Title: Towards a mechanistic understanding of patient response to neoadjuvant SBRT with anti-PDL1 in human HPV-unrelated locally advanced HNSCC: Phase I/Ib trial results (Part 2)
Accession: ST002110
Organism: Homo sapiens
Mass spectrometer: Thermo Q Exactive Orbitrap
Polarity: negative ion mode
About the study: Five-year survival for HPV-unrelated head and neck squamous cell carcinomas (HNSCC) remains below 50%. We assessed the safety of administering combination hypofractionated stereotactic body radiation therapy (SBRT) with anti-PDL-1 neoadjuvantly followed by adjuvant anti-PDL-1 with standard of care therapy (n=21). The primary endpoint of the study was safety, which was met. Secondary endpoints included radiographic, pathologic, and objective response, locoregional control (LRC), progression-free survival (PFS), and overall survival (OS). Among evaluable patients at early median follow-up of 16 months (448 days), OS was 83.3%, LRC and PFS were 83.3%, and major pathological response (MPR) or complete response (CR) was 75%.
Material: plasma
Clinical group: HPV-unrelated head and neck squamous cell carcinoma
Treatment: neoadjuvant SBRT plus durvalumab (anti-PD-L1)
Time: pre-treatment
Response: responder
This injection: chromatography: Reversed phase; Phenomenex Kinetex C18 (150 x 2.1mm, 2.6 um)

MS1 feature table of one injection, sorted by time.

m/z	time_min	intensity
115.002	1.58	5.9e3
290.775	1.58	4.8e3
188.985	1.59	8.8e4
257.819	1.59	1.4e4
213.185	1.59	7.1e3
187.987	1.59	6.1e3
486.865	1.59	5.9e3
130.013	1.59	4.8e3
196.910	1.60	1.5e4
144.040	1.60	6.9e3
153.066	1.60	6.9e3
107.995	1.60	6.2e3
158.938	1.60	6.1e3
260.902	1.60	5.8e3
167.020	1.60	4.9e3
222.976	1.61	6.6e3
148.964	1.61	6.0e3
140.071	1.61	5.6e3
98.011	1.61	5.2e3
116.948	1.61	5.0e3
146.071	1.61	4.8e3
232.921	1.62	6.1e3
131.983	1.63	7.3e3
124.998	1.63	5.2e3
171.955	1.64	6.6e3
116.053	1.64	1.5e4
280.920	1.64	7.8e3
146.996	1.64	6.9e3
126.038	1.64	4.9e3
261.914	1.65	9.4e3
290.775	1.65	7.5e3
116.971	1.65	4.9e3
180.972	1.66	1.6e4
218.949	1.66	1.1e4
131.035	1.66	1.0e4
116.078	1.66	6.3e3
282.936	1.67	1.3e4
324.946	1.67	7.3e3
139.039	1.67	6.4e3
150.001	1.67	5.3e3
173.103	1.67	5.3e3
102.955	1.68	6.6e4
116.034	1.68	4.7e4
256.959	1.68	4.5e4
310.931	1.68	1.4e4
92.926	1.68	1.3e4
204.966	1.68	1.2e4
346.993	1.68	8.8e3
314.927	1.68	7.6e3
175.951	1.68	7.1e3
123.007	1.68	6.3e3
206.897	1.68	6.3e3
171.001	1.68	6.2e3
113.988	1.69	2.0e4
91.930	1.69	1.6e4
148.918	1.69	1.1e4
194.923	1.69	1.0e4
142.995	1.69	9.1e3
248.960	1.69	8.8e3
208.939	1.69	8.1e3
119.946	1.69	7.9e3
89.034	1.69	7.7e3
210.925	1.69	7.5e3
377.005	1.69	6.7e3
142.974	1.69	5.3e3
105.029	1.69	5.1e3
244.931	1.69	2.8e4
266.834	1.69	6.9e3
161.935	1.69	5.8e3
142.019	1.69	4.5e3
115.919	1.70	1.0e5
242.943	1.70	9.0e4
157.011	1.70	1.8e4
226.965	1.70	1.6e4
246.886	1.70	1.4e4
191.945	1.70	1.2e4
176.951	1.70	1.1e4
100.022	1.70	1.1e4
241.217	1.70	7.7e3
111.044	1.70	7.5e3
194.056	1.70	6.7e3
97.028	1.70	6.6e3
232.997	1.70	6.4e3
101.034	1.71	4.3e4
304.914	1.71	3.0e4
232.914	1.71	1.1e4
126.944	1.71	5.7e3
440.860	1.72	1.9e5
568.772	1.72	1.7e5
680.750	1.72	7.0e4
526.761	1.72	4.5e4
158.938	1.72	4.5e4
398.849	1.72	4.4e4
458.871	1.72	2.5e4
130.086	1.72	2.2e4
742.720	1.72	1.4e4
186.113	1.72	6.5e4
164.071	1.72	6.3e4
131.070	1.72	6.2e4
137.034	1.72	4.9e4
167.034	1.72	2.3e4
193.072	1.72	1.2e4
137.023	1.73	1.6e5
204.066	1.73	1.4e5
116.049	1.73	9.2e4
173.081	1.73	9.0e4
333.040	1.73	6.8e4
152.045	1.73	3.5e4
139.050	1.73	3.5e4
138.030	1.73	3.2e4
129.054	1.74	1.9e5
229.108	1.74	1.9e5
110.035	1.74	1.9e5
201.112	1.74	1.8e5
127.039	1.74	1.8e5
95.024	1.74	1.7e5
136.050	1.74	1.6e5
120.055	1.74	1.6e5
259.155	1.74	1.4e5
243.123	1.74	1.4e5
174.055	1.74	1.4e5
122.035	1.74	1.3e5
200.129	1.74	1.2e5
240.981	1.74	1.2e5
207.079	1.74	1.1e5
313.127	1.74	1.1e5
82.040	1.74	1.1e5
185.081	1.74	1.0e5
148.050	1.74	1.0e5
245.102	1.74	9.5e4
125.034	1.74	9.0e4
197.081	1.74	8.8e4
246.075	1.74	8.6e4
253.106	1.74	8.5e4
163.061	1.74	8.3e4
211.097	1.74	7.8e4
245.139	1.74	7.7e4
131.035	1.74	7.4e4
114.018	1.74	7.3e4
225.113	1.74	7.3e4
130.065	1.74	7.0e4
287.150	1.74	6.9e4
223.097	1.74	6.7e4
270.135	1.74	6.6e4
241.107	1.74	6.5e4
98.034	1.74	6.4e4
218.997	1.74	6.1e4
227.092	1.74	6.0e4
247.082	1.74	5.9e4
285.135	1.74	5.7e4
140.045	1.74	5.6e4
247.119	1.74	5.5e4
232.059	1.74	5.2e4
65.997	1.74	5.1e4
217.144	1.74	5.0e4
317.160	1.74	4.9e4
209.081	1.74	4.8e4
242.012	1.74	4.8e4
273.134	1.74	4.5e4
122.023	1.74	4.3e4
269.139	1.74	4.2e4
160.050	1.74	4.2e4
125.096	1.74	4.0e4
112.039	1.74	4.0e4
164.045	1.74	4.0e4
329.161	1.74	3.9e4
162.066	1.74	3.9e4
257.103	1.74	3.8e4
177.055	1.74	3.7e4
110.023	1.74	3.6e4
375.166	1.74	3.5e4
133.039	1.74	3.5e4
127.075	1.74	3.5e4
111.055	1.74	3.3e4
259.119	1.74	3.2e4
239.092	1.74	3.1e4
108.055	1.74	3.0e4
283.119	1.74	3.0e4
159.938	1.74	2.9e4
163.039	1.74	2.9e4
166.061	1.74	2.8e4
237.076	1.74	2.8e4
297.134	1.74	2.8e4
94.028	1.74	2.7e4
141.054	1.74	2.4e4
199.170	1.74	2.2e4
198.077	1.74	2.1e4
161.046	1.74	1.8e4
157.122	1.74	1.9e5
143.070	1.74	1.8e5
100.932	1.74	1.7e5
141.016	1.74	1.7e5
303.145	1.74	1.6e5
311.666	1.74	1.5e5
539.250	1.74	1.5e5
123.055	1.74	1.4e5
115.039	1.74	1.4e5
72.008	1.74	1.1e5
101.023	1.74	1.1e5
160.934	1.74	1.1e5
